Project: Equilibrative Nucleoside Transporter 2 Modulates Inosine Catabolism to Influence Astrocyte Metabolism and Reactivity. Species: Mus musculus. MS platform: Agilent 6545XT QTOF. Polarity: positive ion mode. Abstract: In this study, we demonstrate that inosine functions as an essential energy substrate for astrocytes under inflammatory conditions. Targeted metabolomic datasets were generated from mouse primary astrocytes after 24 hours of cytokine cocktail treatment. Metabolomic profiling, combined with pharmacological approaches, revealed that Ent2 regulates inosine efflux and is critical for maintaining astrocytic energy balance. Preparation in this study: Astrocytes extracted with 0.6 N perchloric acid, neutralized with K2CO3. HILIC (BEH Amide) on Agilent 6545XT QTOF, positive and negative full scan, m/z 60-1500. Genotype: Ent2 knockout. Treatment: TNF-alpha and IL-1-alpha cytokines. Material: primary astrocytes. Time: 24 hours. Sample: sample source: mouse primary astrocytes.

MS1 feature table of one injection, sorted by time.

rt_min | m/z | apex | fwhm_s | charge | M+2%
3.56 | 1218.678 | 3.2e2 | 14 | - | -
3.74 | 516.868 | 2.6e2 | 4 | - | -
3.75 | 1002.755 | 8.1e2 | 5 | - | -
3.75 | 1200.707 | 2.8e2 | 3 | - | -
3.76 | 904.778 | 1.2e3 | 5 | - | -
3.76 | 1198.706 | 2.8e2 | 3 | - | -
3.77 | 906.777 | 7.7e2 | 5 | - | -
3.77 | 1102.730 | 4.6e2 | 4 | - | -
3.78 | 1004.753 | 6.7e2 | 4 | - | -
3.78 | 986.780 | 4.5e2 | 4 | - | -
3.78 | 1100.731 | 3.9e2 | 5 | - | -
3.78 | 416.894 | 9.6e2 | 5 | - | -
3.78 | 710.824 | 8.2e2 | 5 | - | -
3.78 | 614.847 | 4.5e2 | 3 | - | -
3.79 | 692.851 | 1.5e3 | 2 | - | -
3.79 | 790.827 | 1.5e3 | 2 | - | -
3.79 | 596.874 | 1.3e3 | 2 | - | -
3.79 | 888.804 | 9.2e2 | 3 | - | -
3.79 | 890.802 | 6.4e2 | 2 | - | -
3.79 | 792.826 | 6.1e2 | 2 | - | -
3.79 | 694.851 | 5.9e2 | 2 | - | -
3.80 | 498.897 | 1.4e3 | 1 | - | -
3.80 | 220.941 | 1.2e3 | 2 | - | -
3.81 | 302.944 | 1.4e3 | 2 | - | -
3.82 | 1038.969 | 1.0e3 | 2 | - | -
3.82 | 1120.972 | 7.4e2 | 4 | - | -
3.83 | 1023.997 | 3.9e2 | 3 | - | -
3.85 | 1089.025 | 1.4e3 | 3 | - | -
3.85 | 1171.026 | 9.7e2 | 3 | - | -
3.85 | 974.009 | 4.6e2 | 2 | - | -
3.85 | 933.005 | 4.1e2 | 2 | - | -
3.85 | 892.003 | 3.8e2 | 2 | - | -
3.86 | 1104.998 | 1.0e3 | 3 | - | -
3.86 | 1187.001 | 6.6e2 | 3 | - | -
3.87 | 784.975 | 1.4e3 | 2 | - | -
3.87 | 1022.996 | 1.3e3 | 4 | - | -
3.87 | 702.972 | 1.3e3 | 2 | - | -
3.87 | 866.977 | 1.0e3 | 3 | - | -
3.87 | 948.979 | 9.8e2 | 3 | - | -
3.87 | 1030.981 | 4.5e2 | 2 | - | -
3.87 | 1128.957 | 3.9e2 | 3 | - | -
3.88 | 456.965 | 1.6e3 | 3 | - | -
3.88 | 718.946 | 1.4e3 | 2 | - | -
3.88 | 620.969 | 1.3e3 | 2 | - | -
3.88 | 808.935 | 1.3e3 | 3 | - | -
3.88 | 890.937 | 1.1e3 | 2 | - | -
3.88 | 964.954 | 1.0e3 | 2 | - | -
3.88 | 882.951 | 1.0e3 | 3 | - | -
3.88 | 972.940 | 7.7e2 | 2 | - | -
3.88 | 980.928 | 7.5e2 | 2 | - | -
3.88 | 374.962 | 5.5e2 | 2 | - | -
3.88 | 472.938 | 1.6e3 | 3 | - | -
3.88 | 636.943 | 1.5e3 | 3 | - | -
3.88 | 734.920 | 1.4e3 | 2 | - | -
3.88 | 742.907 | 1.1e3 | 3 | - | -
3.88 | 898.925 | 1.0e3 | 2 | - | -
3.88 | 816.922 | 9.3e2 | 2 | - | -
3.88 | 824.909 | 7.9e2 | 2 | - | -
3.88 | 906.912 | 7.6e2 | 2 | - | -
3.88 | 832.897 | 6.9e2 | 2 | - | -
3.88 | 204.967 | 5.8e2 | 2 | - | -
3.88 | 922.887 | 5.7e2 | 2 | - | -
3.88 | 630.956 | 3.4e2 | 2 | - | -
3.89 | 488.912 | 1.4e3 | 4 | - | -
3.89 | 644.930 | 1.4e3 | 3 | - | -
3.89 | 750.894 | 1.0e3 | 2 | - | -
3.89 | 660.904 | 9.2e2 | 3 | - | -
3.89 | 578.902 | 9.0e2 | 3 | - | -
3.89 | 668.891 | 8.9e2 | 3 | - | -
3.89 | 766.868 | 7.9e2 | 2 | - | -
3.89 | 758.881 | 7.6e2 | 3 | - | -
3.89 | 390.936 | 7.3e2 | 3 | - | -
3.89 | 676.878 | 7.2e2 | 3 | - | -
3.89 | 774.855 | 6.2e2 | 2 | - | -
3.89 | 242.960 | 5.9e2 | 3 | - | -
3.89 | 840.883 | 5.6e2 | 2 | - | -
3.89 | 482.923 | 4.3e2 | 2 | - | -
3.89 | 938.860 | 4.3e2 | 2 | - | -
3.90 | 234.917 | 1.6e3 | 4 | - | -
3.90 | 398.922 | 1.2e3 | 3 | - | -
3.90 | 586.889 | 1.2e3 | 3 | - | -
3.90 | 496.898 | 1.1e3 | 3 | - | -
3.90 | 504.886 | 1.0e3 | 3 | - | -
3.90 | 146.926 | 1.0e3 | 6 | - | -
3.90 | 594.876 | 7.2e2 | 3 | - | -
3.90 | 684.864 | 7.0e2 | 3 | - | -
3.90 | 406.909 | 6.1e2 | 3 | - | -
3.90 | 708.826 | 5.5e2 | 3 | - | -
3.90 | 782.840 | 5.3e2 | 2 | - | -
3.90 | 430.928 | 5.2e2 | 2 | - | -
3.90 | 692.852 | 5.1e2 | 2 | - | -
3.90 | 84.964 | 4.0e2 | 6 | - | -
3.90 | 864.845 | 3.9e2 | 2 | - | -
3.90 | 700.839 | 3.8e2 | 2 | - | -
3.91 | 78.956 | 1.4e3 | 6 | - | -
3.91 | 340.881 | 1.4e3 | 5 | - | -
3.91 | 512.873 | 7.4e2 | 3 | - | -
3.91 | 414.897 | 7.2e2 | 4 | - | -
3.91 | 602.863 | 7.1e2 | 4 | - | -
3.91 | 610.849 | 6.1e2 | 3 | - | -
3.91 | 446.901 | 5.8e2 | 4 | - | -
3.91 | 266.922 | 5.4e2 | 4 | - | -
3.91 | 528.905 | 5.2e2 | 2 | - | -
3.91 | 544.878 | 4.8e2 | 2 | - | -
3.91 | 422.883 | 4.1e2 | 3 | - | -
3.91 | 137.940 | 3.8e2 | 4 | - | -
3.92 | 332.894 | 1.3e3 | 4 | - | -
3.92 | 528.846 | 7.0e2 | 4 | - | -
3.92 | 318.917 | 6.3e2 | 4 | - | -
3.92 | 326.905 | 6.2e2 | 3 | - | -
3.92 | 520.860 | 4.9e2 | 4 | - | -
3.92 | 626.824 | 4.4e2 | 3 | - | -
3.92 | 342.878 | 3.6e2 | 3 | - | -
3.92 | 356.854 | 3.5e2 | 2 | - | -
3.92 | 642.797 | 2.6e2 | 2 | - | -
3.93 | 348.868 | 1.0e3 | 5 | - | -
3.93 | 282.896 | 5.9e2 | 5 | - | -
3.93 | 430.871 | 5.7e2 | 5 | - | -
3.93 | 462.876 | 4.9e2 | 4 | - | -
3.93 | 151.951 | 4.5e2 | 2 | - | -
3.93 | 274.909 | 3.5e2 | 3 | - | -
3.93 | 364.842 | 1.0e3 | 6 | - | -
3.93 | 96.928 | 6.9e2 | 7 | - | -
3.93 | 422.105 | 6.1e2 | 3 | - | -
3.93 | 544.821 | 4.3e2 | 4 | - | -
3.93 | 462.818 | 4.3e2 | 3 | - | -
3.93 | 470.862 | 3.4e2 | 2 | - | -
3.93 | 502.810 | 3.3e2 | 3 | - | -
3.94 | 224.987 | 5.6e2 | 2 | - | -
3.94 | 446.845 | 5.5e2 | 5 | - | -
3.94 | 298.870 | 4.0e2 | 4 | - | -
3.94 | 375.097 | 3.5e2 | 2 | - | -
3.94 | 386.994 | 3.2e2 | 2 | - | -
3.94 | 486.837 | 2.9e2 | 2 | - | -
3.95 | 306.857 | 5.2e2 | 6 | - | -
3.95 | 250.891 | 4.8e2 | 4 | - | -
3.95 | 372.828 | 3.2e2 | 3 | - | -
3.96 | 380.816 | 6.1e2 | 7 | - | -
3.96 | 404.833 | 3.5e2 | 4 | - | -
3.97 | 322.831 | 8.0e2 | 9 | - | -
3.97 | 266.865 | 7.5e2 | 9 | - | -
3.97 | 420.806 | 3.5e2 | 3 | - | -
3.98 | 228.995 | 4.0e2 | 5 | - | -
3.99 | 244.969 | 6.2e2 | 7 | - | -
3.99 | 350.933 | 3.5e2 | 2 | - | -
4.01 | 130.050 | 1.3e3 | 6 | - | -
4.02 | 260.944 | 3.5e2 | 3 | - | -
4.02 | 56.049 | 3.2e2 | 16 | - | -
4.03 | 55.054 | 3.5e2 | 5 | - | -
4.04 | 282.839 | 8.8e2 | 13 | - | -
4.04 | 420.750 | 7.1e2 | 11 | - | -
4.04 | 404.776 | 6.9e2 | 10 | - | -
4.04 | 460.742 | 3.6e2 | 6 | - | -
4.04 | 93.070 | 3.0e2 | 2 | - | -
4.05 | 338.805 | 9.9e2 | 11 | - | -
4.05 | 86.060 | 7.5e2 | 3 | - | -
4.05 | 99.099 | 5.0e2 | 3 | - | -
4.05 | 388.803 | 4.1e2 | 9 | - | -
4.05 | 385.127 | 3.8e2 | 4 | - | -
4.06 | 186.197 | 3.7e2 | 5 | - | -
4.10 | 214.948 | 1.6e3 | 7 | - | -
4.11 | 222.022 | 1.1e3 | 7 | - | -
4.11 | 101.060 | 8.0e2 | 6 | - | -
4.12 | 302.073 | 2.7e2 | 3 | - | -
4.12 | 252.904 | 9.2e2 | 6 | - | -
4.12 | 321.066 | 5.9e2 | 5 | - | -
4.12 | 268.878 | 4.7e2 | 4 | - | -
4.12 | 575.149 | 3.9e2 | 3 | - | -
4.12 | 198.974 | 3.8e2 | 5 | - | -
4.12 | 258.974 | 3.4e2 | 4 | - | -
4.12 | 352.860 | 3.3e2 | 3 | - | -
4.13 | 561.153 | 5.9e2 | 5 | - | -
4.13 | 657.139 | 3.8e2 | 2 | - | -
4.13 | 262.987 | 3.3e2 | 4 | - | -
4.14 | 523.198 | 1.1e3 | 4 | - | -
4.14 | 283.110 | 1.1e3 | 5 | - | -
4.14 | 199.036 | 1.0e3 | 6 | - | -
4.14 | 207.206 | 5.6e2 | 4 | - | -
4.14 | 545.179 | 3.7e2 | 3 | - | -
4.14 | 223.022 | 3.5e2 | 2 | - | -
4.14 | 232.920 | 3.2e2 | 5 | - | -
4.15 | 404.130 | 1.1e3 | 7 | - | -
4.15 | 361.086 | 8.0e2 | 6 | - | -
4.15 | 240.099 | 7.7e2 | 6 | - | -
4.15 | 306.088 | 5.3e2 | 6 | - | -
4.15 | 80.974 | 5.0e2 | 7 | - | -
4.15 | 426.112 | 4.8e2 | 5 | - | -
4.15 | 336.087 | 3.3e2 | 4 | - | -
4.16 | 71.073 | 4.9e2 | 6 | - | -
4.16 | 386.119 | 4.2e2 | 7 | - | -
4.17 | 384.065 | 9.2e2 | 6 | - | -
4.17 | 399.043 | 8.1e2 | 6 | - | -
4.17 | 441.089 | 5.2e2 | 6 | - | -
4.17 | 448.074 | 7.6e2 | 3 | - | -
4.18 | 228.927 | 9.1e2 | 3 | - | -
4.18 | 432.099 | 4.5e2 | 2 | - | -
4.19 | 244.901 | 7.0e2 | 3 | - | -
4.19 | 200.912 | 5.5e2 | 3 | - | -
4.19 | 184.938 | 3.4e2 | 3 | - | -
4.19 | 130.049 | 3.3e2 | 15 | - | -
